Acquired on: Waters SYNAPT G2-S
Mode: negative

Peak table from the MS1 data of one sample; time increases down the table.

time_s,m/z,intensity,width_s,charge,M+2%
382,494.910,2.9e2,45,-,-
382,401.081,2.9e2,5,-,-
382,210.949,2.4e2,7,-,-
382,329.871,2.0e2,9,-,-
383,196.024,8.8e2,4,-,-
383,392.887,2.6e2,12,-,-
383,550.841,2.5e2,12,-,-
384,290.948,6.6e2,14,-,-
384,524.885,6.1e2,46,-,-
384,138.020,5.9e2,7,-,-
384,654.841,4.3e2,20,-,-
384,190.928,2.7e2,6,-,-
384,544.825,2.7e2,21,-,-
384,570.890,1.9e2,11,-,-
384,276.947,1.8e2,12,-,-
384,536.878,1.7e2,10,-,-
384,476.838,1.6e2,10,-,-
385,442.892,4.0e2,53,-,-
385,686.810,3.2e2,11,-,-
385,216.945,2.1e2,18,-,-
385,558.886,1.8e2,35,-,-
385,529.790,1.7e2,9,-,-
386,164.927,7.5e2,49,-,-
386,330.913,4.8e2,66,-,-
386,728.846,2.9e2,9,-,-
386,320.924,2.7e2,8,-,-
387,468.892,3.1e2,34,-,-
387,239.871,2.4e2,10,-,-
387,281.101,2.3e2,18,-,-
387,484.882,2.3e2,10,-,-
387,482.852,2.2e2,14,-,-
388,254.906,4.0e2,13,-,-
388,580.838,3.6e2,39,-,-
388,268.868,3.1e2,32,-,-
388,145.931,1.9e2,8,-,-
389,524.888,5.1e2,7,-,-
389,308.919,5.0e2,6,-,-
389,660.859,3.6e2,18,-,-
389,646.853,1.7e2,16,-,-
390,383.131,4.4e2,4,-,-
390,578.867,4.3e2,7,-,-
390,510.880,3.8e2,19,-,-
390,468.852,1.9e2,7,-,-
390,536.840,1.7e2,10,-,-
390,87.009,1.7e2,8,-,-
391,232.914,3.2e2,44,-,-
391,475.837,2.1e2,13,-,-
391,498.832,2.0e2,11,-,-
392,292.890,3.6e2,32,-,-
392,528.855,3.3e2,24,-,-
392,650.864,3.3e2,15,-,-
392,324.895,3.0e2,7,-,-
392,396.889,2.7e2,24,-,-
392,400.907,2.2e2,8,-,-
392,262.854,1.8e2,7,-,-
394,650.256,5.5e2,5,-,-
394,343.211,5.1e2,9,1,-
394,300.902,4.2e2,14,-,-
394,718.245,3.8e2,11,-,-
394,460.871,2.8e2,23,-,-
394,786.231,2.8e2,7,-,-
394,195.913,2.6e2,15,-,-
394,250.963,2.1e2,11,-,-
394,517.289,2.0e2,4,-,-
394,194.940,1.7e2,15,-,-
395,423.274,9.2e2,4,-,-
395,321.857,4.3e2,7,-,-
395,491.265,4.0e2,7,-,-
395,284.931,3.8e2,20,-,-
395,246.919,2.3e2,31,-,-
396,308.916,4.0e2,16,-,-
396,375.166,3.1e2,9,-,-
396,430.839,2.8e2,44,-,-
396,351.251,2.8e2,39,-,-
396,416.893,2.5e2,6,-,-
396,255.051,2.5e2,11,-,-
396,160.892,2.2e2,44,-,-
397,166.911,4.1e2,10,-,-
397,214.144,3.6e2,7,-,-
397,324.863,1.8e2,7,-,-
397,460.833,1.6e2,10,-,-
398,586.856,7.4e2,56,-,-
398,326.902,3.4e2,55,-,-
398,372.900,2.7e2,26,-,-
398,258.915,2.5e2,17,-,-
398,410.859,2.5e2,47,3,-
398,129.976,2.3e2,53,-,-
398,790.815,2.1e2,21,-,-
398,447.909,1.7e2,15,-,-
399,602.829,2.8e2,20,-,-
399,162.955,2.6e2,35,-,-
399,166.924,2.3e2,32,-,-
399,648.830,2.1e2,24,-,-
399,199.098,2.0e2,10,-,-
399,519.870,1.7e2,5,-,-
400,172.958,7.0e2,136,-,-
400,290.948,6.2e2,9,-,-
400,240.929,4.3e2,27,-,-
400,295.117,3.7e2,7,-,-
400,483.226,3.5e2,11,-,-
400,323.218,3.5e2,14,-,-
400,502.895,2.9e2,17,-,-
400,728.849,2.7e2,10,-,-
400,345.226,2.5e2,6,-,-
400,397.859,2.4e2,37,-,-
400,379.919,1.8e2,18,-,-
400,234.871,1.6e2,33,-,-
400,128.036,1.6e2,10,-,-
401,344.875,2.8e2,36,-,-
401,490.895,2.2e2,6,-,-
402,511.037,7.2e2,9,-,-
402,505.024,4.4e2,9,-,-
402,618.820,2.4e2,5,-,-
402,214.913,2.1e2,13,-,-
402,196.985,1.8e2,23,-,-
403,397.045,3.3e2,7,-,-
403,229.060,3.2e2,7,-,-
403,647.011,3.0e2,9,-,-
403,573.007,2.8e2,8,-,-
403,580.253,2.7e2,7,-,-
403,176.961,2.3e2,36,-,-
403,476.844,2.3e2,13,-,-
403,327.216,2.1e2,7,-,-
403,400.866,1.8e2,16,-,-
403,670.805,1.6e2,11,-,-
404,421.258,7.6e2,7,-,-
404,307.077,6.6e2,11,-,-
404,579.024,5.5e2,10,-,-
404,505.019,4.9e2,6,-,-
404,437.034,3.3e2,8,-,-
404,444.868,3.2e2,10,-,-
404,181.976,2.5e2,28,-,-
404,230.956,2.2e2,40,-,-
404,640.995,1.9e2,10,-,-
406,197.118,7.5e2,5,-,-
406,369.047,6.4e2,7,-,-
406,596.843,3.1e2,24,-,-
406,536.881,2.9e2,10,-,-
406,714.998,2.8e2,8,-,-
406,300.909,2.7e2,23,-,-
406,290.885,2.1e2,10,-,-
406,482.853,2.1e2,9,-,-
406,587.853,1.8e2,11,-,-
407,329.059,4.0e2,12,-,-
407,243.946,3.7e2,11,-,-
408,550.839,2.7e2,17,-,-
408,562.897,2.1e2,31,-,-
408,314.872,1.9e2,8,-,-
408,341.196,1.7e2,8,-,-
409,89.024,3.4e2,17,-,-
409,602.865,2.5e2,19,-,-
409,271.874,2.4e2,22,-,-
409,340.867,1.8e2,7,-,-
410,534.874,3.7e2,22,-,-
410,466.852,3.7e2,38,-,-
410,284.267,2.9e2,58,-,-
410,626.872,2.7e2,18,-,-
410,478.845,2.2e2,13,-,-
410,260.917,2.1e2,14,-,-
410,428.901,2.0e2,11,-,-
410,760.816,1.8e2,7,-,-
410,238.077,1.8e2,8,-,-
411,157.012,5.3e2,14,-,-
411,345.227,4.2e2,14,-,-
411,159.103,3.6e2,4,-,-
411,654.841,3.6e2,33,-,-
411,388.910,3.5e2,5,-,-
411,114.989,2.9e2,44,-,-
412,481.205,3.1e2,7,-,-
412,289.122,3.1e2,11,-,-
412,216.943,1.6e2,5,-,-
413,394.888,3.8e2,10,-,-
413,468.895,2.4e2,47,-,-
414,431.169,4.7e2,7,-,-
414,650.863,4.1e2,10,-,-
414,508.874,2.9e2,24,-,-
414,146.939,2.8e2,19,-,-
414,444.893,1.7e2,7,-,-
415,382.895,5.5e2,31,-,-
415,301.129,4.6e2,17,-,-
415,578.866,2.8e2,40,-,-
415,258.918,2.6e2,27,-,-
415,318.950,2.2e2,14,-,-
415,251.052,1.6e2,5,-,-
417,309.099,4.7e2,12,-,-
417,159.894,3.1e2,45,-,-
417,273.061,2.7e2,16,-,-
417,166.924,2.0e2,12,-,-
418,213.015,6.1e2,10,-,-
418,240.870,3.0e2,24,-,-
418,322.894,2.8e2,21,-,-
418,722.828,2.7e2,19,-,-
418,728.848,2.4e2,25,-,-
418,796.834,2.0e2,7,-,-
418,484.881,2.0e2,10,-,-
419,240.910,5.4e2,28,-,-
419,328.903,3.4e2,33,-,-
419,410.194,2.5e2,11,-,-
419,482.854,2.1e2,19,-,-
419,329.875,1.7e2,12,-,-
419,558.883,1.7e2,8,-,-
419,570.887,1.7e2,8,-,-
420,238.931,8.3e2,70,-,-
420,222.961,2.6e2,40,-,-
420,389.179,2.1e2,9,-,-
420,246.921,2.0e2,15,-,-
420,314.874,1.7e2,9,-,-
420,440.855,1.6e2,6,-,-
421,582.268,8.6e2,4,1,-
421,360.913,6.1e2,26,-,-
421,516.281,4.6e2,4,-,-
421,437.254,3.7e2,8,-,-
421,326.903,3.0e2,20,-,-
421,256.236,2.5e2,16,-,-
421,602.826,2.4e2,25,-,-
421,596.848,2.4e2,5,-,-
421,536.884,2.3e2,36,-,-
421,192.928,2.2e2,7,-,-
421,250.964,2.2e2,26,-,-
421,424.278,1.7e2,6,-,-
421,303.845,1.7e2,8,-,-
422,300.904,3.2e2,15,-,-
422,329.232,2.5e2,14,-,-
422,416.893,2.4e2,42,-,-
422,238.870,2.4e2,51,-,-
422,528.856,2.2e2,22,-,-
422,413.215,2.0e2,15,-,-
422,152.915,2.0e2,6,-,-
422,372.898,1.8e2,5,-,-
423,199.133,5.6e2,4,-,-
423,243.881,3.7e2,4,-,-
423,323.220,2.9e2,43,-,-
423,157.013,2.9e2,20,-,-
423,358.935,2.3e2,44,-,-
423,243.946,2.1e2,36,-,-
423,444.889,2.1e2,7,-,-
424,263.877,5.4e2,21,-,-
424,207.101,3.5e2,14,-,-
424,339.869,2.5e2,16,-,-
424,170.943,2.2e2,18,-,-
424,368.888,2.2e2,27,-,-
425,392.886,3.7e2,17,-,-
425,214.913,3.3e2,12,-,-
425,228.893,2.1e2,16,-,-
425,670.818,1.7e2,5,-,-
426,247.095,6.4e2,8,-,-
426,398.877,5.6e2,10,-,-
426,656.886,4.1e2,17,-,-
426,618.826,2.2e2,19,-,-
426,226.965,2.1e2,32,-,-
426,494.910,1.6e2,8,-,-
427,429.154,4.3e2,8,-,-
427,366.929,3.9e2,41,-,-
427,292.890,3.5e2,33,-,-
427,196.905,3.0e2,14,-,-
427,289.119,2.8e2,21,-,-
427,344.874,2.4e2,15,-,-
427,275.168,1.7e2,10,-,-
427,239.871,1.7e2,8,-,-
427,496.884,1.6e2,13,-,-
429,150.002,6.8e2,13,-,-
429,300.900,2.2e2,10,-,-
429,444.864,2.1e2,24,-,-
430,243.879,5.4e2,11,-,-
430,218.982,3.2e2,26,-,-
430,160.976,2.5e2,74,-,-
430,208.958,1.7e2,10,-,-
431,491.260,9.3e2,10,-,-
431,626.872,2.3e2,10,-,-
431,388.911,2.2e2,15,-,-
431,349.167,2.0e2,11,-,-
432,199.134,6.4e2,4,-,-
432,249.965,5.0e2,7,-,-
432,419.243,3.8e2,6,-,-
432,379.918,2.2e2,13,-,-
433,265.875,5.7e2,8,-,-
433,164.927,5.7e2,20,-,-
433,132.929,3.2e2,6,-,-
433,664.832,1.9e2,16,-,-
434,392.882,3.0e2,32,-,-
434,207.104,2.7e2,5,-,-
434,352.916,2.5e2,25,-,-
434,295.116,2.3e2,23,-,-
434,87.009,1.8e2,13,-,-
435,421.225,8.2e2,6,-,-
435,249.110,8.1e2,5,-,-
435,439.271,3.9e2,4,-,-
435,209.085,3.0e2,8,-,-
435,262.926,2.9e2,10,-,-
435,724.869,2.6e2,8,-,-
435,86.977,2.4e2,22,-,-
435,311.933,2.1e2,14,-,-
435,216.944,1.7e2,9,-,-
436,192.928,2.1e2,12,-,-
436,160.923,2.1e2,16,-,-
437,517.209,3.9e2,10,-,-
437,308.918,2.5e2,17,-,-
437,226.878,2.2e2,14,-,-
438,367.158,5.9e2,6,-,-
438,300.909,3.7e2,12,-,-
438,460.872,3.5e2,10,-,-
438,435.144,2.3e2,7,-,-
438,358.932,2.2e2,9,-,-
438,646.853,2.1e2,21,-,-
438,558.886,1.8e2,10,-,-
439,284.931,3.3e2,23,-,-
439,224.061,2.8e2,27,-,-
439,254.907,2.6e2,7,-,-
439,352.859,2.6e2,26,-,-
439,244.888,2.2e2,8,-,-
439,600.228,2.2e2,19,-,-
439,550.841,1.9e2,16,-,-
441,439.245,6.3e2,8,-,-
441,197.118,4.5e2,5,-,-
441,323.187,4.2e2,6,-,-
441,305.098,4.2e2,6,-,-
441,239.902,4.1e2,17,-,-
441,176.929,3.4e2,21,-,-
441,268.867,2.7e2,5,-,-
441,512.851,2.5e2,14,-,-
441,246.075,2.3e2,14,-,-
441,371.205,2.2e2,9,-,-
441,134.960,1.7e2,12,-,-
441,233.924,1.7e2,22,-,-
442,415.177,3.9e2,12,-,-
442,185.118,3.3e2,10,-,-
442,660.858,2.7e2,25,-,-
442,494.908,2.7e2,7,-,-
442,135.971,2.2e2,30,-,-
442,420.906,1.9e2,13,-,-
442,184.876,1.8e2,7,-,-
442,320.924,1.8e2,6,-,-
442,318.953,1.6e2,7,-,-
443,239.090,7.9e2,4,-,-
443,352.921,3.3e2,10,-,-
443,272.882,3.0e2,36,-,-
443,410.855,2.3e2,10,-,-
444,403.248,3.5e2,12,-,-
444,170.945,2.5e2,38,-,-
444,176.960,2.5e2,25,-,-
444,360.973,2.1e2,7,-,-
444,373.169,1.8e2,8,-,-
445,407.279,6.5e2,6,-,-
445,395.204,3.4e2,9,-,-
445,426.925,2.9e2,12,-,-
445,510.886,1.9e2,10,-,-
446,453.283,4.2e2,5,-,-
446,214.914,2.5e2,12,-,-
446,332.880,2.3e2,33,-,-
446,722.827,2.1e2,15,-,-
446,246.920,2.1e2,10,-,-
446,471.256,2.0e2,5,-,-
447,451.268,9.0e2,7,-,-
447,541.238,8.2e2,3,-,-
447,421.224,6.6e2,7,-,-
447,428.898,3.7e2,15,-,-
447,557.231,2.9e2,4,-,-
447,321.857,2.7e2,9,-,-
447,137.024,2.3e2,15,-,-
447,368.891,2.2e2,23,-,-
447,602.861,1.8e2,11,-,-
447,437.289,1.8e2,5,-,-
448,279.127,3.1e2,8,-,-
448,410.860,2.8e2,16,-,-
448,339.867,2.8e2,14,-,-
448,394.195,2.4e2,16,-,-
448,300.904,2.4e2,7,-,-
448,596.843,2.4e2,18,-,-
448,602.826,2.0e2,12,-,-
448,258.915,1.9e2,11,-,-
448,332.877,1.9e2,7,-,-
449,417.211,4.2e2,7,-,-
449,437.226,2.4e2,7,-,-
449,281.624,2.0e2,11,-,-
449,201.114,2.0e2,11,-,-
449,411.145,1.7e2,9,-,-
450,389.163,3.5e2,17,-,-
450,578.869,2.4e2,18,-,-
450,388.912,2.3e2,12,-,-
450,256.912,2.1e2,8,-,-
450,162.955,2.1e2,27,-,-
450,508.875,1.6e2,13,-,-
452,164.928,4.6e2,22,-,-
452,498.288,4.2e2,13,-,-
452,314.872,2.4e2,9,-,-
452,366.932,2.3e2,13,-,-
452,328.219,1.7e2,5,-,-
453,426.921,3.0e2,17,-,-
453,292.986,2.8e2,12,-,-
453,502.907,2.2e2,6,-,-
453,352.917,2.1e2,6,-,-
453,281.143,1.7e2,10,-,-
454,197.118,5.0e2,9,-,-
454,444.864,2.0e2,10,-,-
456,233.116,8.9e2,5,-,-
456,501.195,6.5e2,4,-,-
456,229.144,6.2e2,4,-,-
456,571.196,4.7e2,4,-,-
456,251.127,3.8e2,7,-,-
456,389.188,3.8e2,4,-,-
